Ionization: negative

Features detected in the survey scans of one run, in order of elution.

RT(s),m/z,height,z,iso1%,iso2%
7,607.619,6.1e0,-,-,-
8,527.717,5.5e0,-,-,-
8,182.857,5.1e0,-,-,-
8,688.612,3.0e0,-,-,-
9,394.822,8.1e0,-,-,-
9,180.856,7.1e0,-,-,-
9,372.723,5.1e0,-,-,-
10,607.741,4.1e0,-,-,-
12,218.830,1.1e1,-,-,-
12,101.968,4.7e0,-,-,-
12,543.731,4.1e0,-,-,-
13,396.828,6.1e0,-,-,-
14,632.618,4.1e0,-,-,-
14,531.715,3.0e0,-,-,-
15,298.795,1.3e1,-,-,-
17,247.941,1.7e1,-,-,-
17,224.831,5.1e0,-,-,-
18,394.846,9.1e0,-,-,-
18,215.825,4.1e0,-,-,-
19,142.898,1.0e1,-,-,-
19,163.889,7.2e0,-,-,-
19,187.892,6.1e0,-,-,-
20,324.742,6.1e0,-,-,-
21,188.886,6.1e0,-,-,-
21,104.935,4.1e0,-,-,-
24,116.927,1.3e1,-,-,-
24,394.835,1.1e1,-,-,-
26,390.820,9.1e0,-,-,-
26,270.865,9.1e0,-,-,-
29,103.922,6.1e0,-,-,-
30,146.932,1.1e1,-,-,-
30,174.894,8.1e0,-,-,-
31,299.785,1.2e1,-,-,-
32,145.898,1.2e1,-,-,-
33,310.787,1.3e1,-,-,-
33,299.792,1.2e1,-,-,-
33,496.732,8.1e0,-,-,-
33,178.889,8.1e0,-,-,-
33,219.828,6.1e0,-,-,-
35,301.783,1.1e1,-,-,-
